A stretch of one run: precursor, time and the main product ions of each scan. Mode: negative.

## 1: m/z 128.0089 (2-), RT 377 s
121.910 <999>;
128.009 <848>;
121.887 <834>;
78.011 <730>;
121.937 <621>;
121.926 <569>;
78.023 <531>;
78.031 <524>;
78.040 <513>;
78.036 <460>;
78.000 <445>;
121.953 <371>;
121.876 <318>;
78.005 <311>;
121.865 <289>;
121.897 <288>;
78.016 <258>;
78.045 <243>;
110.109 <226>;
110.098 <225>;
77.989 <204>;
78.054 <172>

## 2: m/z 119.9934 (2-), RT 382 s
119.994 <999>;
78.014 <227>;
78.037 <214>;
121.941 <189>;
121.929 <179>;
121.896 <173>;
78.031 <169>;
121.910 <153>;
76.951 <145>;
78.047 <124>;
78.002 <110>;
78.027 <85>;
121.959 <84>;
121.871 <76>;
121.885 <65>;
110.156 <61>;
78.007 <59>;
121.920 <55>;
110.148 <54>;
63.961 <49>;
110.167 <44>;
121.846 <44>

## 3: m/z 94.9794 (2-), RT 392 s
76.969 <999>;
94.980 <599>;
78.039 <52>;
78.028 <44>;
78.035 <30>;
78.051 <30>;
78.018 <29>;
78.013 <27>;
78.004 <20>;
78.000 <20>

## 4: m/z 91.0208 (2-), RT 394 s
93.000 <999>;
74.990 <767>;
78.039 <141>;
59.966 <140>;
78.016 <116>;
78.026 <107>;
91.021 <101>;
75.961 <68>;
78.002 <55>;
78.034 <54>;
78.051 <50>;
78.011 <42>;
78.046 <42>;
78.006 <39>;
77.991 <38>;
77.996 <27>;
95.691 <27>;
56.200 <26>;
56.782 <25>;
87.527 <24>;
57.469 <24>

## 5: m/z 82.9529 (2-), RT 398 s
82.953 <999>;
66.958 <86>;
78.015 <42>;
78.037 <42>;
78.028 <38>;
78.047 <17>;
78.023 <13>;
78.003 <11>;
77.990 <11>;
78.052 <10>;
93.780 <10>;
58.901 <9>;
58.739 <8>;
78.977 <7>;
57.396 <7>;
66.066 <7>

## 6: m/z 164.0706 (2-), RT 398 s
147.044 <999>;
164.071 <798>;
121.896 <299>;
78.037 <274>;
78.026 <253>;
121.912 <219>;
78.019 <218>;
72.008 <212>;
121.924 <207>;
121.945 <179>;
121.934 <172>;
78.005 <155>;
110.326 <140>;
78.042 <122>;
78.047 <113>;
110.318 <111>;
121.872 <111>;
78.052 <94>;
93.776 <90>;
78.010 <89>;
182.377 <82>;
121.964 <82>

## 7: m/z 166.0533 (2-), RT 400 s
166.054 <999>;
79.956 <535>;
121.917 <88>;
121.940 <65>;
78.017 <56>;
78.037 <50>;
78.025 <47>;
121.899 <41>;
80.964 <27>;
78.003 <25>;
78.049 <23>;
78.042 <22>;
121.961 <22>;
78.011 <21>;
121.889 <19>;
93.776 <18>;
121.872 <18>;
110.476 <18>;
182.631 <16>;
128.865 <14>;
110.487 <14>;
182.612 <14>

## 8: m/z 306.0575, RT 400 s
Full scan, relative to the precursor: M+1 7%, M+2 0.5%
61.987 <999>;
121.931 <718>;
78.034 <709>;
78.016 <702>;
121.897 <693>;
121.912 <517>;
121.923 <485>;
78.045 <402>;
78.041 <366>;
121.944 <356>;
78.030 <340>;
121.953 <317>;
212.020 <311>;
110.027 <301>;
78.003 <294>;
222.185 <257>;
78.025 <231>;
78.051 <229>;
121.870 <225>;
121.884 <208>;
121.965 <191>;
78.010 <170>

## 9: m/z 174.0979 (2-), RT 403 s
156.074 <999>;
174.098 <728>;
121.918 <326>;
78.039 <233>;
121.895 <231>;
121.946 <225>;
78.019 <214>;
121.929 <206>;
78.031 <193>;
75.012 <179>;
78.045 <153>;
78.026 <110>;
121.873 <109>;
78.053 <107>;
110.167 <102>;
121.962 <101>;
78.010 <93>;
78.007 <89>;
121.909 <84>;
128.500 <79>;
77.996 <71>;
182.115 <70>

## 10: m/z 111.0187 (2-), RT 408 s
111.019 <999>;
121.916 <136>;
121.892 <97>;
121.934 <97>;
78.035 <91>;
78.013 <89>;
78.025 <73>;
78.049 <46>;
78.044 <43>;
78.009 <42>;
121.883 <40>;
121.962 <40>;
121.870 <39>;
121.952 <36>;
78.019 <35>;
121.907 <34>;
78.002 <32>;
78.040 <32>;
128.810 <23>;
128.822 <22>;
96.028 <19>;
77.994 <19>

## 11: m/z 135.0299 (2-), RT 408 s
92.024 <999>;
135.030 <818>;
121.919 <247>;
121.940 <216>;
78.037 <189>;
121.891 <180>;
78.026 <174>;
78.017 <146>;
65.013 <117>;
110.361 <108>;
78.048 <101>;
78.004 <80>;
78.012 <77>;
78.042 <76>;
121.902 <71>;
121.962 <65>;
110.369 <55>;
66.008 <44>;
75.008 <41>;
52.896 <40>;
87.276 <38>;
121.874 <35>

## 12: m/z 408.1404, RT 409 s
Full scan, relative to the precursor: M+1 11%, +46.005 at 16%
243.062 <999>;
164.071 <587>;
121.921 <474>;
121.939 <468>;
78.038 <426>;
78.017 <404>;
121.897 <389>;
78.028 <366>;
210.777 <215>;
200.056 <182>;
210.801 <182>;
110.023 <175>;
78.022 <162>;
78.043 <154>;
78.052 <154>;
78.006 <148>;
121.908 <147>;
121.876 <139>;
110.058 <125>;
147.044 <112>;
77.993 <105>;
110.066 <99>

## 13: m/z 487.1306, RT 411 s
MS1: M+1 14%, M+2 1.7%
243.062 <999>;
210.183 <614>;
121.901 <578>;
121.943 <566>;
121.924 <525>;
78.043 <369>;
78.015 <363>;
78.028 <330>;
78.034 <274>;
78.051 <269>;
121.877 <233>;
78.004 <196>;
200.056 <190>;
110.023 <143>;
121.913 <140>;
78.021 <137>;
121.952 <132>;
357.390 <117>;
78.008 <107>;
121.961 <107>;
77.997 <105>;
121.968 <96>

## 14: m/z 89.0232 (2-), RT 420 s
89.023 <999>;
78.042 <271>;
78.035 <255>;
78.025 <211>;
78.012 <203>;
78.021 <199>;
78.031 <157>;
78.004 <156>;
78.050 <154>;
78.000 <127>;
78.017 <116>;
78.009 <108>;
76.558 <83>;
96.006 <71>;
81.207 <71>;
62.340 <67>

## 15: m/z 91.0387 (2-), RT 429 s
93.000 <999>;
74.990 <808>;
59.013 <183>;
78.039 <156>;
78.015 <146>;
59.966 <143>;
78.025 <105>;
75.961 <82>;
78.005 <63>;
77.994 <48>;
78.010 <44>;
78.047 <35>;
93.773 <34>;
78.051 <32>;
78.060 <29>;
95.727 <28>;
78.000 <26>;
78.021 <25>;
76.873 <25>;
59.508 <24>

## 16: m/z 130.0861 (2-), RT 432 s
130.086 <999>;
121.918 <350>;
121.896 <253>;
78.040 <232>;
78.014 <194>;
78.025 <184>;
121.944 <180>;
78.031 <101>;
78.004 <101>;
78.020 <96>;
121.934 <87>;
121.873 <86>;
78.049 <84>;
78.035 <67>;
121.961 <62>;
110.520 <57>;
78.054 <52>;
110.512 <50>;
95.802 <49>;
87.279 <48>;
78.010 <45>;
80.441 <43>

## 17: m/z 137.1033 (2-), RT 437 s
137.104 <999>;
121.917 <252>;
78.036 <245>;
78.015 <210>;
78.025 <183>;
121.887 <162>;
121.941 <147>;
78.049 <109>;
121.897 <97>;
121.869 <89>;
121.930 <85>;
78.009 <85>;
121.905 <67>;
110.381 <62>;
128.744 <61>;
78.000 <61>;
110.371 <59>;
103.615 <54>;
121.963 <54>;
121.955 <49>;
78.069 <48>;
110.391 <48>

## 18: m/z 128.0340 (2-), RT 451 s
128.034 <999>;
78.016 <362>;
121.937 <337>;
78.040 <285>;
78.027 <272>;
121.890 <238>;
121.922 <203>;
121.912 <187>;
121.901 <153>;
121.871 <137>;
121.962 <134>;
78.005 <130>;
78.048 <122>;
121.947 <116>;
110.297 <99>;
78.034 <98>;
78.052 <90>;
110.287 <79>;
121.879 <74>;
52.512 <65>;
93.776 <59>;
51.215 <52>

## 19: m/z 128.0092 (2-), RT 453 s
78.014 <999>;
78.025 <847>;
121.939 <845>;
121.910 <738>;
78.035 <717>;
121.897 <599>;
121.929 <490>;
121.920 <467>;
110.309 <382>;
78.049 <355>;
121.957 <351>;
128.010 <340>;
78.040 <331>;
121.887 <329>;
78.044 <316>;
78.002 <300>;
121.873 <253>;
82.029 <243>;
78.059 <212>;
78.009 <202>;
54.191 <191>;
78.021 <186>

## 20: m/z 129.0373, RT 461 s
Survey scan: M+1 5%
129.038 <999>;
78.036 <749>;
121.895 <686>;
121.941 <591>;
78.026 <585>;
121.909 <510>;
78.012 <508>;
121.921 <484>;
121.961 <317>;
110.128 <292>;
78.018 <266>;
78.004 <251>;
78.047 <235>;
121.930 <231>;
78.041 <214>;
121.870 <210>;
78.051 <168>;
78.000 <151>;
110.121 <140>;
110.082 <124>

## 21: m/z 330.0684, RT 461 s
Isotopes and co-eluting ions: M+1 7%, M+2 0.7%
61.987 <999>;
121.896 <724>;
121.913 <607>;
78.029 <546>;
78.041 <471>;
78.014 <453>;
121.936 <426>;
121.929 <411>;
121.924 <401>;
78.005 <292>;
121.948 <248>;
221.743 <245>;
78.036 <239>;
128.082 <233>;
128.073 <229>;
121.960 <228>;
78.024 <225>;
121.876 <197>;
78.048 <167>;
78.055 <160>;
121.886 <150>

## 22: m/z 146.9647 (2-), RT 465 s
61.987 <999>;
121.937 <321>;
121.922 <272>;
78.037 <254>;
121.901 <209>;
78.029 <202>;
78.018 <197>;
121.911 <155>;
78.050 <154>;
121.890 <140>;
78.013 <120>;
78.024 <112>;
121.948 <111>;
78.042 <110>;
121.963 <94>;
110.370 <85>;
110.379 <83>;
95.678 <75>;
78.007 <73>;
67.866 <63>;
128.740 <60>;
121.870 <59>

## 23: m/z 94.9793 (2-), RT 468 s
76.969 <999>;
94.980 <545>;
78.014 <35>;
78.029 <31>;
78.040 <27>;
78.042 <24>;
78.005 <21>

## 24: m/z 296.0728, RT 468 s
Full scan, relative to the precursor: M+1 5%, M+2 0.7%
61.987 <999>;
121.915 <440>;
121.939 <407>;
78.038 <363>;
78.015 <350>;
121.897 <344>;
78.025 <236>;
78.049 <186>;
121.886 <181>;
212.188 <151>;
121.963 <126>;
78.001 <126>;
121.868 <125>;
78.032 <115>;
78.011 <110>;
110.124 <97>;
110.133 <92>;
182.045 <81>;
77.991 <80>;
121.930 <79>;
78.005 <77>;
281.952 <59>

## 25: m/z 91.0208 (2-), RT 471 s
93.000 <999>;
74.990 <726>;
59.966 <138>;
78.030 <124>;
91.021 <116>;
78.015 <110>;
78.041 <92>;
75.961 <80>;
78.020 <65>;
78.006 <55>;
78.053 <52>;
78.036 <45>;
63.770 <28>;
95.631 <27>;
59.318 <24>;
51.405 <23>;
58.471 <23>

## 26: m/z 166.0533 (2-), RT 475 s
166.054 <999>;
79.956 <567>;
121.901 <60>;
78.019 <54>;
121.915 <45>;
78.043 <42>;
121.927 <41>;
121.947 <41>;
78.032 <33>;
80.964 <28>;
78.037 <26>;
78.007 <26>;
121.877 <26>;
121.936 <26>;
78.027 <25>;
121.966 <23>;
78.052 <22>;
95.684 <15>;
93.777 <14>;
77.998 <14>;
110.383 <13>;
77.984 <12>

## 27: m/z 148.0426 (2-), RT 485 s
121.899 <999>;
78.018 <935>;
78.039 <820>;
121.926 <702>;
78.051 <515>;
121.915 <494>;
121.938 <486>;
110.551 <467>;
121.948 <399>;
78.028 <395>;
110.542 <380>;
121.881 <347>;
78.005 <323>;
121.871 <240>;
121.960 <216>;
74.004 <212>;
77.995 <203>;
98.765 <194>;
121.969 <185>;
78.075 <183>;
57.389 <174>;
78.010 <154>

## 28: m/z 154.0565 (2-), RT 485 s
78.017 <999>;
78.039 <936>;
121.924 <730>;
121.937 <716>;
121.894 <699>;
78.051 <484>;
78.007 <420>;
121.876 <412>;
78.027 <399>;
121.914 <375>;
128.270 <365>;
121.963 <351>;
121.905 <349>;
78.032 <345>;
109.968 <343>;
95.323 <316>;
121.948 <307>;
154.057 <290>;
78.044 <287>;
109.976 <280>;
78.022 <227>;
105.050 <220>

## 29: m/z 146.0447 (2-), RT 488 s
74.024 <999>;
121.922 <811>;
78.030 <551>;
121.903 <478>;
78.043 <475>;
84.044 <461>;
78.019 <459>;
98.024 <409>;
121.948 <391>;
116.034 <352>;
78.038 <327>;
121.938 <246>;
146.045 <229>;
121.893 <217>;
110.239 <211>;
78.055 <210>;
78.050 <204>;
78.005 <199>;
78.010 <182>;
78.015 <158>;
110.248 <156>;
121.963 <154>

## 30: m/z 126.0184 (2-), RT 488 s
82.029 <999>;
121.942 <476>;
78.017 <435>;
78.040 <435>;
121.915 <364>;
121.895 <353>;
78.028 <350>;
121.926 <175>;
78.054 <175>;
121.965 <171>;
78.033 <171>;
78.007 <152>;
110.191 <144>;
78.049 <132>;
121.875 <112>;
93.771 <103>;
128.524 <93>;
87.274 <88>;
128.534 <88>;
110.199 <86>;
91.360 <81>;
59.577 <71>

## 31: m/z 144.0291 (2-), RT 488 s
82.029 <999>;
121.942 <739>;
78.040 <676>;
121.916 <625>;
121.894 <573>;
78.015 <550>;
126.019 <461>;
78.026 <424>;
121.926 <422>;
78.045 <402>;
78.032 <388>;
78.005 <296>;
121.874 <283>;
121.905 <260>;
78.021 <259>;
109.941 <256>;
128.229 <244>;
121.951 <236>;
109.934 <212>;
78.054 <208>;
121.968 <168>;
95.294 <162>

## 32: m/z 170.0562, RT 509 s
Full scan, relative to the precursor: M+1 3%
170.057 <999>;
121.920 <532>;
78.021 <451>;
78.040 <435>;
121.941 <396>;
121.904 <390>;
78.029 <370>;
78.051 <280>;
78.008 <247>;
78.045 <227>;
78.034 <192>;
121.877 <173>;
121.962 <165>;
78.015 <165>;
121.951 <164>;
110.147 <156>;
78.013 <148>;
77.994 <130>;
97.029 <130>;
95.024 <118>;
77.999 <99>;
109.040 <95>

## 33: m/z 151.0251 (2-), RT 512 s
151.025 <999>;
108.019 <334>;
121.897 <76>;
121.938 <67>;
78.015 <64>;
121.914 <57>;
78.042 <54>;
78.030 <49>;
126.030 <37>;
78.037 <36>;
121.925 <33>;
78.006 <32>;
78.049 <28>;
121.948 <26>;
110.145 <24>;
121.961 <22>;
78.053 <21>;
78.020 <21>;
110.135 <20>;
128.465 <20>;
78.073 <18>;
121.877 <17>

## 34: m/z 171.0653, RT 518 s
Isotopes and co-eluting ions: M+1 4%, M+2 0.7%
127.076 <999>;
121.924 <286>;
96.959 <242>;
121.945 <187>;
171.066 <183>;
78.018 <178>;
78.032 <172>;
78.044 <161>;
121.896 <138>;
78.036 <134>;
121.907 <124>;
121.933 <120>;
78.023 <119>;
78.048 <116>;
121.956 <78>;
121.967 <75>;
78.054 <69>;
78.009 <69>;
121.880 <45>;
78.060 <40>

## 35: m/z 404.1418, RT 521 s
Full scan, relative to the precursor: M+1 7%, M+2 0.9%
143.045 <999>;
121.922 <634>;
210.841 <590>;
78.019 <535>;
233.078 <528>;
121.901 <495>;
78.030 <474>;
121.938 <428>;
78.038 <417>;
78.051 <279>;
170.057 <247>;
356.122 <228>;
109.914 <203>;
121.965 <194>;
121.890 <180>;
121.956 <177>;
78.013 <170>;
78.007 <170>;
121.911 <166>;
121.870 <164>;
221.951 <162>;
121.879 <160>

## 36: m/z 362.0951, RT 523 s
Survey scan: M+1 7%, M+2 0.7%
128.009 <999>;
121.897 <509>;
121.917 <498>;
121.944 <490>;
78.017 <466>;
121.929 <438>;
78.033 <403>;
78.041 <351>;
78.046 <346>;
78.028 <316>;
78.007 <256>;
121.952 <230>;
121.878 <186>;
357.239 <184>;
121.967 <176>;
78.022 <172>;
78.053 <150>;
357.290 <141>;
78.059 <133>;
121.843 <130>;
77.997 <109>;
119.975 <108>

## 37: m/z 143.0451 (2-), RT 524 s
87.055 <999>;
115.050 <922>;
121.920 <717>;
78.029 <562>;
78.040 <518>;
121.941 <503>;
78.021 <460>;
121.904 <437>;
125.035 <298>;
84.008 <296>;
121.932 <293>;
110.027 <267>;
78.052 <234>;
128.336 <232>;
78.046 <223>;
78.035 <221>;
121.952 <197>;
78.007 <196>;
121.964 <157>;
95.375 <149>;
78.056 <146>;
121.878 <139>

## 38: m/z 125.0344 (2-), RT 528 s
121.946 <999>;
121.921 <953>;
121.901 <827>;
78.031 <826>;
78.021 <742>;
78.044 <717>;
78.016 <320>;
121.931 <319>;
121.970 <310>;
78.036 <296>;
78.004 <256>;
121.882 <236>;
78.051 <221>;
136.373 <206>;
110.393 <204>;
110.384 <201>;
78.056 <180>;
121.868 <176>;
128.756 <171>;
77.985 <168>;
67.858 <166>;
128.769 <165>

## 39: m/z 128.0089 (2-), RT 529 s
128.009 <999>;
121.927 <684>;
121.900 <635>;
78.019 <621>;
121.948 <554>;
78.045 <431>;
78.034 <354>;
78.028 <256>;
121.916 <249>;
78.055 <223>;
78.015 <200>;
93.773 <187>;
78.039 <167>;
78.007 <160>;
121.890 <135>;
121.857 <135>;
110.379 <127>;
121.968 <126>;
110.361 <123>;
88.186 <115>;
65.495 <113>;
59.112 <111>

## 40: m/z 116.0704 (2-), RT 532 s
116.071 <999>;
121.920 <746>;
78.030 <549>;
121.951 <518>;
78.045 <428>;
121.940 <403>;
121.907 <363>;
78.023 <313>;
121.896 <290>;
78.017 <284>;
78.055 <279>;
78.040 <276>;
110.446 <273>;
121.883 <204>;
78.010 <200>;
121.969 <199>;
110.437 <167>;
121.873 <155>;
110.455 <147>;
66.656 <138>;
128.826 <127>;
128.877 <124>

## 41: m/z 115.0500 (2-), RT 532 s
121.926 <999>;
121.902 <888>;
121.946 <836>;
78.020 <832>;
78.031 <761>;
78.042 <736>;
78.008 <306>;
78.056 <292>;
109.988 <273>;
109.979 <266>;
121.879 <263>;
93.772 <250>;
78.051 <243>;
128.284 <226>;
121.973 <214>;
121.965 <168>;
100.022 <166>;
87.273 <162>;
71.135 <145>;
91.635 <142>;
78.077 <142>;
78.067 <141>

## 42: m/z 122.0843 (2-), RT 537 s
122.084 <999>;
78.021 <466>;
78.032 <445>;
78.046 <370>;
78.009 <196>;
78.040 <160>;
78.054 <146>;
128.736 <139>;
77.998 <119>;
110.372 <115>;
110.364 <106>;
128.749 <103>;
78.025 <97>;
80.779 <75>

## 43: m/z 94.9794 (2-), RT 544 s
76.969 <999>;
94.980 <613>

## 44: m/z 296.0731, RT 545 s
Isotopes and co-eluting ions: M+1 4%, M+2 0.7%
61.987 <999>;
121.922 <240>;
121.901 <208>;
78.042 <180>;
78.017 <131>;
78.028 <126>;
212.192 <118>;
121.940 <103>;
121.950 <77>;
121.967 <68>;
78.051 <66>;
78.006 <52>;
121.879 <46>;
216.751 <44>;
222.892 <33>;
78.056 <32>;
50.925 <27>

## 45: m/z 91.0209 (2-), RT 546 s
93.000 <999>;
74.990 <780>;
78.041 <152>;
59.966 <138>;
91.021 <116>;
78.030 <101>;
78.016 <83>;
78.025 <79>;
75.961 <58>;
78.053 <58>;
78.048 <50>;
78.007 <42>;
93.775 <34>;
99.129 <29>;
95.496 <27>;
78.002 <27>;
77.993 <26>;
54.166 <21>;
80.747 <21>;
60.725 <21>

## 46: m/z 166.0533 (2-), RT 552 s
166.054 <999>;
79.956 <556>;
121.902 <66>;
78.043 <61>;
78.020 <60>;
121.943 <47>;
78.030 <46>;
121.931 <45>;
121.935 <43>;
121.920 <42>;
78.038 <42>;
110.160 <27>;
80.964 <26>;
78.054 <26>;
121.954 <19>;
121.912 <19>;
78.012 <19>;
121.967 <18>;
78.017 <18>;
78.007 <18>;
128.492 <16>;
182.093 <16>

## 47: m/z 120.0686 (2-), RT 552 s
120.069 <999>;
121.923 <506>;
78.020 <392>;
121.948 <338>;
78.040 <280>;
121.896 <219>;
78.028 <193>;
121.907 <172>;
78.033 <141>;
121.879 <137>;
78.052 <137>;
109.841 <128>;
78.010 <126>;
128.125 <117>;
78.045 <115>;
121.970 <110>;
109.849 <105>;
95.216 <102>;
93.773 <101>;
78.024 <91>;
128.116 <90>;
77.995 <85>

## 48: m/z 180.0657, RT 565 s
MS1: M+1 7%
180.066 <999>;
163.039 <649>;
119.049 <307>;
93.034 <174>;
72.008 <141>;
78.019 <110>;
121.942 <105>;
121.926 <81>;
78.043 <78>;
78.029 <66>;
121.914 <62>;
78.034 <62>;
78.008 <61>;
121.905 <57>;
121.894 <48>;
121.952 <47>;
121.968 <44>;
78.023 <40>;
78.056 <37>;
78.051 <32>;
78.037 <27>;
78.046 <24>

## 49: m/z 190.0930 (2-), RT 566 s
190.093 <999>;
172.070 <627>;
127.076 <347>;
78.041 <237>;
121.946 <232>;
121.918 <178>;
121.896 <177>;
99.054 <153>;
75.012 <144>;
78.021 <140>;
121.929 <111>;
78.046 <107>;
78.016 <90>;
78.032 <89>;
109.890 <88>;
78.005 <84>;
121.875 <79>;
128.180 <74>;
78.054 <68>;
121.972 <59>;
109.883 <57>;
95.255 <56>

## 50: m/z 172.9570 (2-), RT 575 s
154.947 <999>;
172.957 <158>;
121.905 <91>;
78.042 <88>;
121.950 <87>;
78.032 <82>;
76.969 <78>;
121.931 <73>;
78.019 <60>;
121.919 <44>;
78.047 <37>;
121.894 <31>;
78.057 <29>;
121.880 <28>;
77.998 <28>;
121.970 <26>;
110.178 <24>;
154.984 <24>;
78.007 <20>

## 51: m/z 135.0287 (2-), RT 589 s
75.008 <999>;
121.923 <618>;
78.020 <447>;
78.041 <411>;
121.898 <391>;
78.032 <389>;
121.950 <291>;
135.029 <269>;
121.940 <201>;
78.055 <176>;
110.160 <168>;
78.015 <156>;
78.008 <154>;
121.909 <152>;
78.050 <150>;
110.152 <139>;
78.027 <129>;
110.170 <115>;
121.968 <114>;
128.475 <106>;
121.877 <101>;
128.496 <99>

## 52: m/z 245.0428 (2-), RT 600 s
245.043 <999>;
78.958 <774>;
152.995 <579>;
171.006 <225>;
121.926 <129>;
121.902 <105>;
78.042 <97>;
78.022 <93>;
121.944 <83>;
78.033 <77>;
213.176 <52>;
96.968 <47>;
78.010 <35>;
121.880 <30>;
121.971 <30>;
78.048 <29>;
121.954 <29>;
110.233 <28>;
129.102 <28>;
78.057 <26>;
201.125 <26>;
110.217 <25>

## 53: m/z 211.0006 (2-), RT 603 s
211.001 <999>;
78.958 <305>;
121.923 <92>;
78.041 <87>;
121.945 <84>;
121.897 <76>;
120.969 <64>;
78.029 <57>;
78.021 <51>;
96.969 <51>;
78.052 <45>;
214.088 <40>;
121.968 <38>;
62.963 <37>;
121.880 <36>;
121.907 <36>;
110.177 <34>;
78.007 <33>;
78.046 <30>;
78.012 <29>;
110.169 <21>;
78.064 <19>

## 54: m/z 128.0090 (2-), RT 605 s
128.009 <999>;
121.946 <530>;
78.022 <414>;
78.041 <375>;
121.918 <333>;
121.897 <330>;
110.373 <261>;
78.054 <254>;
78.032 <250>;
121.929 <210>;
121.876 <187>;
121.907 <157>;
78.010 <155>;
78.006 <132>;
121.971 <129>;
110.364 <120>;
78.016 <119>;
77.995 <98>;
110.357 <95>;
90.469 <87>;
89.937 <80>

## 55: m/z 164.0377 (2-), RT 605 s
121.924 <999>;
121.902 <830>;
78.042 <687>;
78.022 <584>;
121.935 <513>;
121.953 <479>;
78.034 <456>;
78.048 <386>;
164.039 <378>;
79.956 <314>;
100.040 <310>;
63.961 <278>;
109.956 <277>;
121.880 <262>;
78.010 <259>;
76.969 <242>;
128.262 <242>;
109.965 <237>;
121.969 <227>;
181.766 <224>;
78.056 <210>;
95.316 <202>

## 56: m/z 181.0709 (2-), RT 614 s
181.071 <999>;
101.023 <492>;
71.013 <489>;
59.013 <399>;
121.948 <364>;
78.044 <357>;
121.908 <284>;
78.023 <270>;
121.931 <258>;
89.023 <203>;
73.028 <184>;
121.920 <178>;
78.011 <149>;
78.035 <145>;
121.884 <134>;
78.058 <111>;
78.053 <109>;
110.237 <102>;
78.030 <96>;
77.999 <88>;
121.967 <84>;
113.023 <76>

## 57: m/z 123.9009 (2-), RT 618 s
123.901 <999>;
121.925 <308>;
78.021 <237>;
121.903 <226>;
78.032 <219>;
78.046 <204>;
121.953 <172>;
121.942 <106>;
121.968 <105>;
78.040 <101>;
78.010 <92>;
121.883 <71>;
128.743 <69>;
78.054 <66>;
121.895 <61>;
95.696 <56>;
128.753 <53>;
114.397 <50>;
121.859 <49>;
87.275 <46>;
83.735 <43>;
108.421 <42>

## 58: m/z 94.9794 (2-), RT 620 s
76.969 <999>;
94.980 <586>;
78.043 <33>;
78.020 <28>;
78.032 <21>

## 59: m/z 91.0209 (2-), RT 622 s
93.000 <999>;
74.990 <758>;
59.966 <139>;
78.023 <120>;
78.042 <92>;
78.047 <82>;
91.021 <79>;
78.031 <77>;
78.010 <65>;
75.961 <55>;
78.036 <49>;
78.057 <45>;
93.766 <34>;
87.273 <32>;
59.543 <26>;
76.421 <20>

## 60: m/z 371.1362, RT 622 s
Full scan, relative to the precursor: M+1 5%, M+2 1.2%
371.137 <999>;
121.946 <84>;
207.067 <80>;
78.043 <78>;
121.907 <49>;
121.929 <45>;
121.919 <45>;
213.917 <44>;
121.896 <42>;
78.022 <42>;
78.034 <39>;
78.017 <26>;
189.057 <26>;
78.029 <25>;
78.056 <23>;
71.013 <23>;
121.955 <21>;
121.964 <21>;
121.973 <20>;
78.047 <20>;
78.010 <20>;
357.213 <19>

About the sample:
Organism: Mus musculus
Mass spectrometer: Thermo Q Exactive HF hybrid Orbitrap
Preparation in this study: Cell pellets extracted with 80% methanol plus amino acid standards, bead homogenized, dried, reconstituted in water; ZIC-pHILIC column, Q Exactive HF, polarity switching data-dependent acquisition.
Study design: Mouse pancreatic cancer cells were treated with the glutamine antagonist DON, its pro-drug DRP-104, or vehicle to study effects on cellular metabolism. The design compares treated and vehicle cells by untargeted HILIC LC-MS metabolomics.
Material: cultured cells
Treatment: DRP-104 (sirpiglenastat, DON pro-drug)
Sample: chromatography: HILIC; SeQuant ZIC- pHILIC (150 x 2.1mm, 5um)
Dataset: Targeting Pancreatic Cancer Metabolic Dependencies through Glutamine Antagonism.
Repository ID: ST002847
